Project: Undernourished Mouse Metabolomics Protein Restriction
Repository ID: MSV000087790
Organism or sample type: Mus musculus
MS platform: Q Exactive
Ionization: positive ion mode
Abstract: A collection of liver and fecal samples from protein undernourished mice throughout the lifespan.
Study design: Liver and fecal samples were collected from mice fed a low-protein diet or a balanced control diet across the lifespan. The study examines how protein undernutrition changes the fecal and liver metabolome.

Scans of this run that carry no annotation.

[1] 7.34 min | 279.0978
149.0257(100);279.0974(59);219.0604(18);201.0493(18)
67.0553(12);57.0711(8);81.0710(6);173.0537(5)
123.1188(5);95.0871(4);213.9210(4);65.0395(4)
121.0304(4);69.0712(4);196.8237(3);129.1503(3)

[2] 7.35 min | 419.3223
71.0867(100);149.0257(61);85.1024(59);57.0710(55)

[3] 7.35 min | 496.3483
184.0763(100);86.0977(43);125.0018(22);60.0819(7)
104.1085(5);165.0937(4);98.9858(3)

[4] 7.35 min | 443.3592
165.0936(100);81.0711(30);95.0869(22);109.1028(18)
69.0710(15);67.0554(12);149.0983(10);137.0984(9)
55.0554(9);205.1259(7);93.0715(6);119.0877(6)
83.0868(5);177.0934(4);417.0622(4);123.1191(4)

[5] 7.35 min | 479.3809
165.0937(100);81.0712(38);95.0872(31);69.0710(28)
109.1029(16);55.0553(13);425.3464(13);67.0554(12)
205.1269(10);119.0885(7);93.0715(7);214.1248(7)
348.2352(6)

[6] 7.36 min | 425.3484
165.0937(100);81.0711(31);95.0871(29);109.1031(16)
69.0711(16);137.0984(11);55.0553(9);67.0554(9)
205.1257(8);123.1187(6);83.0867(6);425.3469(5)
137.1349(4);145.0021(4);119.0875(4);217.7493(4)
149.0994(4);163.1137(3)

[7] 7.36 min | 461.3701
165.0938(100);81.0711(36);95.0869(23);69.0710(21)
67.0554(15);109.1031(14);149.0986(11);205.1257(10)
119.0876(9);55.0554(9);263.9166(6);397.7458(5)

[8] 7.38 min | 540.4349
165.0936(100);81.0711(39);95.0870(18);109.1027(15)
67.0554(14);69.0709(12);205.1259(10);107.0875(9)
217.1732(8);55.0554(8);137.0984(8);278.2227(7)
119.0872(7);69.9329(7);128.1388(6);64.9247(6)
56.9589(6)

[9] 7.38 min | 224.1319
224.1315(100);113.9655(88);93.0714(76);141.9610(46)
165.0572(36);97.9702(34);79.0555(27);91.0556(26)
159.9715(22);58.0663(20);121.0668(19);56.9434(13)
60.0819(11);155.9770(10);72.9382(9);200.9758(9)
119.0508(8);77.0396(8)

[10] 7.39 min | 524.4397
165.0936(100);95.0870(26);81.0712(26);69.0710(22)
425.3489(22);109.1029(17);205.1259(13);123.1185(8)
137.0978(8);93.0714(8);67.0553(7);137.1345(6)
149.0979(6);97.1028(6);443.3584(5);83.0869(5)
55.0555(5);177.0937(5)

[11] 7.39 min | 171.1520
72.0456(100);89.0723(73);171.1518(60);55.0553(21)
83.0868(20);120.8749(5);61.9456(3)

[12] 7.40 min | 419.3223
71.0867(100);149.0256(83);57.0711(54);85.1024(41)
236.1077(6);130.0566(5)

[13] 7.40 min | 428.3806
85.0297(100);428.3803(22);60.0819(10);274.0344(5)
228.1345(5);204.1450(5);69.9651(5);416.0568(4)
127.8704(4);180.8520(4);85.9319(4)

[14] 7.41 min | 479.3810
165.0936(100);81.0711(37);95.0871(29);69.0711(26)
109.1030(23);67.0554(13);205.1253(11);55.0553(10)
123.1187(8);149.0987(7);177.0930(6);191.1096(6)
79.0556(6);137.0982(6);425.3490(6);137.1342(5)
57.0712(5);93.0714(5)

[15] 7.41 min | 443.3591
165.0937(100);81.0713(27);69.0710(26);95.0872(24)
109.1030(18);55.0553(13);205.1258(11);67.0553(10)
83.0868(9);137.0982(8);149.0982(8);123.1187(7)
79.0553(7);119.0875(7);203.1102(7);135.1193(5)
105.0713(5);163.1140(4)

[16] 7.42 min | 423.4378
84.0821(100);58.0663(51);423.4375(43);123.1187(25)
81.0712(19);57.0710(8);146.9936(7);197.8095(6)
185.9892(6);223.9501(6);271.7197(6);217.8120(6)
115.0756(6)

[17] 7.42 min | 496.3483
184.0763(100);86.0979(52);125.0022(24);165.0934(11)
60.0819(9);351.0908(6);166.2136(5);431.8400(5)
81.0710(5);117.8958(5);122.9563(5);104.1084(4)
133.0344(4);110.1418(4);77.1124(4)

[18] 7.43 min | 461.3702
165.0936(100);81.0712(26);95.0871(25);69.0710(23)
109.1029(14);67.0554(12);123.1184(10);205.1249(9)
137.0985(9);55.0553(9);93.0711(9);137.1349(7)
83.0868(6);97.1027(5);274.8664(5);104.1330(5)
197.2254(5);119.0870(5)

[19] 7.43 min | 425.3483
165.0939(100);81.0712(29);95.0871(28);67.0555(16)
109.1028(15);69.0710(15);137.0977(10);123.1187(10)
84.0822(9);137.1353(8);383.1092(8);93.0708(8)
234.9467(8);82.9979(7);56.9942(6)

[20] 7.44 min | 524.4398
165.0937(100);81.0712(27);95.0870(26);69.0709(20)
425.3467(19);109.1028(15);205.1261(10);67.0553(10)
83.0869(9);55.0554(9);123.1191(7);137.0979(6)
443.3579(6);137.1344(5);191.1113(5);456.0377(5)
109.8742(5);457.3160(4)

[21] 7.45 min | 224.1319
224.1316(100);113.9656(79);93.0714(67);141.9610(54)
97.9705(32);165.0574(28);91.0557(25);79.0555(25)
159.9720(22);56.9433(15);58.0663(14);72.9382(13)
121.0667(11);60.0819(10);77.0397(9);119.0512(9)
155.9770(8);200.9765(8)

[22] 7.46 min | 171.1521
72.0455(100);89.0723(87);171.1518(61);83.0868(28)
55.0554(19)

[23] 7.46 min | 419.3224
71.0867(100);149.0258(66);57.0710(52);85.1025(50)
197.0838(30);81.0713(8);95.0870(8);109.1030(6)
330.6728(6);127.1500(5);257.2980(5);169.0885(4)
65.0487(4);67.0555(4)

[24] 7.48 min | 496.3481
104.1087(100);184.0763(56);86.0977(46);125.0019(21)
60.0819(17);71.0741(6);496.3469(4)

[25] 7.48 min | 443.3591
165.0936(100);81.0711(37);95.0870(32);69.0710(30)
67.0554(21);109.1029(11);55.0553(10);93.0712(9)
149.0978(9);205.1251(9);137.0986(8);191.1089(8)
363.4467(7);79.0550(7);51.9741(5)

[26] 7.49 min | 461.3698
165.0937(100);95.0870(34);81.0711(30);69.0711(26)
67.0554(19);109.1028(15);123.1189(12);55.0553(11)
107.0873(10);83.0868(10);405.1393(10);446.0025(9)
119.0875(8);318.1783(8);272.3284(8);189.0958(7)
57.0711(6)

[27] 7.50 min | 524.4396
165.0935(100);81.0711(33);95.0869(25);69.0710(21)
109.1030(17);205.1261(16);425.3474(16);67.0553(14)
137.1349(11);137.0979(11);135.1189(8);83.0866(7)
55.0553(7);57.0710(7);79.0550(7);250.9460(6)
107.0876(6);108.9971(5)

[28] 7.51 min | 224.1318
224.1315(100);113.9655(93);93.0714(75);141.9607(72)
165.0572(35);97.9703(35);91.0556(34);79.0555(32)
159.9716(32);56.9433(20);121.0666(16);72.9382(15)
58.0662(15);155.9770(11);77.0398(9);200.9756(8)
119.0512(8);60.0819(7)

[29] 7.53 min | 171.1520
72.0455(100);89.0722(79);171.1517(58);83.0869(28)
55.0554(26);100.1135(6);86.0979(5);101.1129(4)

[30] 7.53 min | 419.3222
71.0867(100);149.0258(74);57.0710(55);85.1025(46)
197.0843(8);294.0335(5);112.1304(5);268.7028(5)
75.9961(4)
